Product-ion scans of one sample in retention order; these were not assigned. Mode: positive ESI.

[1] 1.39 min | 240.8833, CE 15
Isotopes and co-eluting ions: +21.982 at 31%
mass  norm. int.
120.9571  49
130.9089  35
132.9025  35
135.8748  53
136.9085  51
140.9301  40
140.9612  42
149.8977  44
149.9063  47
150.9120  60
150.9189  41
151.9247  49
156.8866  100
162.2118  35
162.8801  53
164.0564  47
167.9168  65
168.9038  51
176.9098  42
184.9355  37
185.0743  53
208.8898  51
208.9732  56
210.9877  74

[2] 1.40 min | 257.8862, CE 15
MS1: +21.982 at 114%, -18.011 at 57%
mass  norm. int.
106.9561  22
116.9239  28
119.0371  24
120.0814  29
129.8794  53
129.9037  40
132.9014  22
135.9047  35
140.0710  100
156.8666  28
167.9508  51
169.0078  28
171.9222  26
172.8639  42
172.8688  38
173.9442  35
176.9113  21
180.0633  37
183.9097  25
189.0621  21
198.9268  34
198.9375  97
210.8827  37
225.8937  32
239.8793  34

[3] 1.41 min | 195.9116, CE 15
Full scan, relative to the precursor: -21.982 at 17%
mass  norm. int.
114.9499  89
120.9537  80
121.1414  38
124.8968  100
136.8912  80
136.9415  58
138.9678  33
139.9666  56
153.9436  44
154.8932  38
159.0549  62
178.8465  38
180.9729  44
182.0748  62

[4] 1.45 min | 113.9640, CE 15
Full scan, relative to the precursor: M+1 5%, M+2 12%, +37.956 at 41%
mass  norm. int.
101.4525  100

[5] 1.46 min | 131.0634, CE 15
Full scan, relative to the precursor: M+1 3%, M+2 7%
mass  norm. int.
122.2695  100
122.7681  41

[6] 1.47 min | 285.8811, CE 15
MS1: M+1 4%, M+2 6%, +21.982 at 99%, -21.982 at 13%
mass  norm. int.
112.8762  27
116.9286  21
122.9510  30
127.8663  20
128.8702  54
134.9135  27
140.9158  29
157.9020  20
162.9307  58
163.9578  47
169.9677  29
171.8548  33
172.8559  59
174.0119  32
180.8271  24
183.1001  32
184.8777  21
186.8805  41
190.9871  34
192.8737  41
204.8904  43
208.8875  42
209.8690  100
209.8755  91
210.8702  21
213.8699  36
227.8810  54
227.8874  38
230.8831  27
231.8375  49
245.8938  60
246.8917  24
268.2671  21
268.9083  25
268.9853  32
271.1247  28

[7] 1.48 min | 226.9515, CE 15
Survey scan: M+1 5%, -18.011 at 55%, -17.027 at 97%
mass  norm. int.
102.9697  8
130.8979  8
132.9036  6
132.9083  8
133.9105  11
136.1251  6
140.9171  9
148.9517  7
149.9058  100
150.9148  49
151.9044  6
154.9344  12
156.0916  7
167.9171  12
168.9260  7
168.9396  7
175.0889  13
177.9593  11
189.8682  13
192.9776  21
192.9818  16
192.9983  8
195.2489  7
210.9876  10
212.1162  11

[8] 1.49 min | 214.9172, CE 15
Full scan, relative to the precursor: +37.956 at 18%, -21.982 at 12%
mass  norm. int.
112.9641  28
122.9676  38
133.9131  42
134.0983  100
139.8670  30
149.9096  30
150.8799  26
151.9166  44
151.9229  33
153.1934  70
184.0797  55
202.0755  28

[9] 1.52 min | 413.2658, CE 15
mass  norm. int.
186.0749  76
196.8947  55
204.8271  60
204.8331  51
206.8319  37
218.8790  51
218.8972  37
223.8148  51
224.9281  65
260.7643  39
261.7931  37
264.8060  55
272.8614  39
274.1786  37
277.8312  37
279.8412  69
285.1780  100
287.7922  59
301.1466  63
302.1441  88
302.8524  63
304.7616  55
311.7992  39
323.8087  59
325.8116  49
327.8068  55
327.8713  78
329.8160  59
355.7944  80
367.8427  51
368.8101  45
368.8362  39
370.8182  43
379.1415  53
397.2119  51
413.2680  39

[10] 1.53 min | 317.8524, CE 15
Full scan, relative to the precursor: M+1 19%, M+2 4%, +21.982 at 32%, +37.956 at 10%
mass  norm. int.
119.0839  49
123.9049  51
132.9000  35
147.0110  70
170.8626  49
172.8718  53
172.8907  98
175.8518  33
179.8997  58
184.8890  35
192.8771  35
195.8625  35
195.9419  49
197.8372  42
201.2069  33
210.1060  42
210.8655  51
210.8813  84
218.8295  35
218.8693  53
226.8770  35
227.8795  56
229.8708  44
230.9015  33
234.8701  40
238.7972  60
265.8304  100
272.1737  35
272.2973  49
274.8271  33
276.8747  35
278.8729  44
283.8428  44
299.1786  35

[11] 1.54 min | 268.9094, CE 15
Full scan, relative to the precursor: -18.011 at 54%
mass  norm. int.
121.0996  39
123.1195  33
135.0025  61
136.0633  37
141.8759  29
149.9322  43
150.9188  47
156.8889  29
157.9253  29
160.9208  31
162.9089  29
166.8747  31
171.8558  29
174.0863  41
174.9593  29
184.8619  31
188.8603  37
189.8412  47
192.8690  27
192.8886  31
205.8615  29
205.9045  39
206.9042  73
212.8714  79
212.8775  29
222.9147  100
225.8788  33
227.8843  90
233.9054  37
234.9022  31
237.0611  35
250.1210  43

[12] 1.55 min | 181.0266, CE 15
mass  norm. int.
100.9366  55
112.0255  41
120.9570  41
122.9418  100
138.9369  55
152.0607  35
155.0639  73
166.9591  29
168.0693  37

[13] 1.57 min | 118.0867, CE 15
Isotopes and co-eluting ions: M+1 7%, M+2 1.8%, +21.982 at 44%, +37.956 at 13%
mass  norm. int.
106.0649  47
113.6363  53
115.6060  50
118.0876  100

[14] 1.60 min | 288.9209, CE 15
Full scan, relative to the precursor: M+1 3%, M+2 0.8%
mass  norm. int.
113.8705  36
127.8607  18
128.8745  48
132.9009  31
138.9161  20
144.8543  35
144.8665  77
144.9310  40
145.1040  22
152.9064  21
156.8666  21
156.8879  54
160.0760  17
166.9607  63
171.8592  25
172.8642  100
173.0043  28
180.8589  29
190.8807  44
193.1346  18
202.9172  55
210.8725  28
211.8578  28
211.8751  21
212.8648  27
227.8840  57
227.8910  27
229.8898  26
233.8384  23
234.9325  27
246.8920  22
251.8348  21
251.8418  22
254.9253  22
270.9640  18
272.9878  20

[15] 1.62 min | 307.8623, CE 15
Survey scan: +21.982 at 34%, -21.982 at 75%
mass  norm. int.
105.0725  7
108.0393  8
116.9337  7
124.0778  7
144.9316  11
154.0603  5
159.0562  6
171.8635  6
174.0517  10
177.8664  6
187.9368  8
192.8736  7
193.8750  10
200.8273  8
203.0880  16
204.9020  7
207.1133  10
209.8727  100
209.8779  51
210.0456  5
211.8704  11
212.8871  6
214.2606  6
223.0959  7
227.8818  48
227.8873  38
227.9999  5
229.8783  9
240.8890  14
240.9203  6
242.1900  8
245.8945  10
247.8930  7
249.8764  9
250.9017  21
251.9007  14

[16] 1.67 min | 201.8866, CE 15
mass  norm. int.
112.1114  56
114.9951  51
116.9113  46
124.9191  74
138.0783  82
142.8983  66
149.9055  41
167.8743  36
169.1568  100

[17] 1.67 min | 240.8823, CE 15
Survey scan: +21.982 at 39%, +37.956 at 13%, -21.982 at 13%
mass  norm. int.
114.1033  41
115.9636  33
120.9546  52
123.0898  33
130.9075  30
133.9105  100
135.9046  25
135.9200  22
136.9063  36
138.9094  52
148.9199  52
149.9056  66
150.9162  42
153.8687  28
156.0710  58
166.8747  36
167.1144  60
167.9257  42
173.9196  46
174.8606  38
180.9312  50
183.1074  24
188.1391  25
198.9317  22
212.1416  30

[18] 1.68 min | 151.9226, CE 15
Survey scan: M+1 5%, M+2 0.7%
mass  norm. int.
116.9310  88
121.0735  100

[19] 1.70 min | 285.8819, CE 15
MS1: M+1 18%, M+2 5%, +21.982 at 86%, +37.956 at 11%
mass  norm. int.
111.9806  7
132.9096  7
135.0893  6
143.9978  32
144.8705  9
151.1048  18
156.8698  7
170.9122  9
171.8908  7
173.8649  9
185.8879  13
192.8717  25
195.1172  6
195.8928  10
209.8736  100
209.9849  7
210.1524  6
210.8754  21
210.8870  9
211.8746  12
212.8696  6
212.8808  12
219.8941  12
226.8446  6
227.8879  29
228.8853  6
229.8725  10
230.8761  9
230.9174  10
233.8429  6
238.2338  8
245.8929  12
252.8959  6
253.9070  9
268.7184  7
269.9089  6

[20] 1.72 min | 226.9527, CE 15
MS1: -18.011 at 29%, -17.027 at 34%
mass  norm. int.
118.9223  12
128.9060  16
131.9176  10
132.9010  10
132.9059  33
133.9131  9
134.9039  8
149.9056  100
150.9063  6
150.9158  30
152.9101  11
156.8927  36
156.9272  11
164.9477  11
167.9184  43
168.9265  19
173.0719  8
173.9202  10
179.9972  8
180.8952  9
186.0630  8
192.9130  26
192.9775  30
200.1327  31
208.9371  7
211.1194  14

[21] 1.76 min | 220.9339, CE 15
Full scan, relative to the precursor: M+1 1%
mass  norm. int.
105.0657  39
107.9630  29
110.0612  27
112.8995  55
116.9291  46
129.9071  64
133.9133  26
134.9014  43
151.9241  100
162.0102  34
178.9739  45

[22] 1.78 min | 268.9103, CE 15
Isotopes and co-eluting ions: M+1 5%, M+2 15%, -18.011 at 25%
mass  norm. int.
108.1438  53
112.9018  100
114.0321  47
126.8996  56
129.8781  35
136.9014  33
139.8652  47
139.9097  72
150.9148  33
152.8997  35
155.8593  56
156.8894  86
156.9252  37
156.9458  47
160.9132  72
168.9236  46
169.0856  42
169.8638  84
182.9469  35
185.0016  47
187.8750  63
189.8652  77
189.8713  46
194.8679  35
199.9321  88
204.8351  63
208.8781  86
209.8729  56
210.8740  35
210.8807  48
211.1463  42
230.8820  71
251.9068  51
252.9042  39
254.9417  49
262.0026  63

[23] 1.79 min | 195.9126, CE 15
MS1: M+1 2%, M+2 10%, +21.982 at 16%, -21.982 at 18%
mass  norm. int.
110.0222  63
113.8681  39
135.8962  29
138.9636  100
140.0489  29
140.9608  73
143.9899  39
148.9130  43
167.0739  41

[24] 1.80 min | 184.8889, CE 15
mass  norm. int.
104.9582  37
112.1125  64
120.9533  36
122.9576  66
127.8638  29
127.8695  32
132.9046  95
134.9013  51
142.9062  32
143.0835  40
151.8950  59
167.9178  100
168.9775  42
169.0795  32

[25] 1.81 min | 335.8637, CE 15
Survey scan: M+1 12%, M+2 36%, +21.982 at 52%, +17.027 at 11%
mass  norm. int.
145.0724  23
171.8613  98
174.0116  81
188.8457  39
189.8273  23
189.8666  41
191.0820  25
203.8491  32
206.9004  29
216.8608  20
222.8660  19
224.9055  28
224.9109  44
233.2772  100
233.8546  53
234.8408  56
240.8840  19
250.8404  26
253.8156  53
254.8424  27
255.8103  25
255.8462  19
255.8545  61
265.0568  19
271.8443  24
272.8569  35
278.8586  20
279.8554  26
279.8625  29
319.1905  28
321.8677  27

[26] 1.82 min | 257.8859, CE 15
mass  norm. int.
100.9724  60
107.8983  46
112.0839  33
113.9123  42
131.1400  44
135.9085  40
137.9262  40
139.8622  38
140.9146  40
143.0918  73
149.9056  91
157.8980  44
166.9467  36
168.1093  40
171.8502  100
175.2119  40
189.0500  44
191.1080  44
191.8670  51
198.9332  47
198.9551  42
201.9265  38
205.8761  33
212.9204  62
222.9233  36
240.9396  53

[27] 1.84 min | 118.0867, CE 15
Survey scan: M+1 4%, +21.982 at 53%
mass  norm. int.
118.3223  100

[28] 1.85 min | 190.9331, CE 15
mass  norm. int.
107.0494  31
108.0545  17
108.9446  16
116.9292  16
128.9478  13
131.9067  18
132.9044  100
133.9050  22
134.9052  14
135.0412  40
135.0458  29
147.0786  15
150.9139  13
168.9236  17

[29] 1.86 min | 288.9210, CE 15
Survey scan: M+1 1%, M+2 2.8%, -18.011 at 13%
mass  norm. int.
112.8967  27
118.9642  37
128.8720  20
129.8797  27
132.9022  21
133.9037  21
143.9190  35
144.9396  21
156.8889  24
171.8535  33
171.8636  62
172.8559  28
176.0372  69
179.8914  25
184.8467  24
186.8399  20
186.8778  29
189.8670  73
193.8894  21
194.9045  44
198.8932  22
201.0471  27
202.9224  49
209.8768  52
210.8704  28
211.8705  100
213.8832  31
224.9194  79
227.8845  35
229.8749  39
231.7541  51
232.8257  27
247.8304  33
250.9823  25
255.8193  28
255.8316  25

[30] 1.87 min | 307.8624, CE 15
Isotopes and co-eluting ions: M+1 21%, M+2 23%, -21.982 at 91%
mass  norm. int.
119.0874  5
122.9483  7
134.9038  8
138.8832  4
142.0329  4
147.9589  8
157.1381  5
164.8707  5
167.8643  6
192.8708  14
200.8401  10
207.8755  7
209.8733  100
210.1679  11
210.8675  5
210.8730  13
210.8796  19
210.8860  11
211.8665  5
211.8789  6
218.8773  7
220.8592  5
222.8392  7
227.8749  5
227.8871  30
228.7909  5
229.8749  4
233.8584  9
245.8907  9
245.8979  10
250.9000  27
262.8934  4
268.9101  8
276.9041  4
286.7822  5

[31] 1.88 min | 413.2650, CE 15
mass  norm. int.
163.8661  31
173.8591  38
202.0742  32
218.8667  28
226.9780  49
227.0406  28
234.8078  28
235.0835  28
247.2069  24
247.8322  43
250.8119  28
254.8447  32
261.7758  24
264.8780  31
265.8155  50
267.8172  32
274.8257  40
274.8434  46
276.8473  31
288.7911  100
290.8009  51
293.8313  35
295.8155  25
296.8260  54
297.8535  29
299.7689  47
306.7585  26
311.8006  34
327.8036  28
345.7982  43
355.8031  68
359.8098  25
360.8081  25
373.8174  38
391.8127  34
413.2681  38

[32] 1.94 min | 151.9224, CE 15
mass  norm. int.
122.0231  100
132.1392  100

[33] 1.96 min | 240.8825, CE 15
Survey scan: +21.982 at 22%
mass  norm. int.
113.9231  45
120.9745  36
131.0755  53
132.9055  42
133.9100  35
134.9204  60
136.1212  25
140.9585  38
144.9303  100
149.9088  38
156.8918  29
157.8709  27
172.8613  29
178.9048  27
185.1179  31
205.8808  25

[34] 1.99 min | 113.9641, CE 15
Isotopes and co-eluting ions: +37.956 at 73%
mass  norm. int.
104.1386  100

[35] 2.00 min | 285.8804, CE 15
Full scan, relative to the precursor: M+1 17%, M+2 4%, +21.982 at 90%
mass  norm. int.
127.8699  4
127.8851  5
132.9034  6
143.8716  7
148.9572  5
158.9017  5
170.8641  12
171.8586  7
180.0894  5
180.9029  4
191.8824  6
192.8678  24
207.9794  8
208.8751  5
209.8734  100
210.8770  20
212.8664  9
214.8686  6
226.8994  9
227.8844  7
239.8894  6
244.9151  5
250.0119  7
253.9471  7
254.9182  9
270.9507  4

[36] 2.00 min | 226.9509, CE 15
mass  norm. int.
132.9044  57
133.9134  13
134.8987  10
148.9105  16
149.9066  100
150.9132  80
155.0016  9
158.9157  13
166.9336  10
167.9125  9
168.9169  24
183.1542  20
185.9315  14
192.9768  15
193.8734  11
195.0889  13
197.7805  19

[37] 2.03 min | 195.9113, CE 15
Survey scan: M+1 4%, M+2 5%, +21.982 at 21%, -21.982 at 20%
mass  norm. int.
104.9849  55
112.9471  66
115.0526  73
121.9483  51
136.9317  55
140.8957  69
150.1921  88
150.9099  67
150.9161  100
152.8753  55
165.0684  80
176.1955  98
181.0666  77

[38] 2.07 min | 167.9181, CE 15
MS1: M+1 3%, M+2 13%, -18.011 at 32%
mass  norm. int.
112.9559  63
121.0414  47
122.9673  63
132.9047  47
134.9420  100
140.9686  63

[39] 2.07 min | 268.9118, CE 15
mass  norm. int.
122.0596  25
132.9018  25
136.0627  29
136.8676  33
139.8864  39
140.8709  25
140.9612  54
143.9047  29
155.8621  83
156.8851  51
157.8770  74
158.1002  28
167.8712  31
178.9062  67
182.9399  27
184.8665  59
192.8728  64
193.8771  25
193.8884  34
194.8654  28
205.8648  34
207.8802  26
208.9070  36
209.8766  57
210.8797  56
211.8920  49
212.8810  25
212.8867  100
213.8861  39
214.8400  29
221.0845  46
222.9365  31
230.8710  39
234.8634  25
235.8916  31
236.8620  28

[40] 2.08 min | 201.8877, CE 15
mass  norm. int.
112.1132  75
132.9034  100
145.0648  64
146.0612  58
147.8975  50
185.0935  47

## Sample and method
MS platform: Waters SYNAPT G2-S
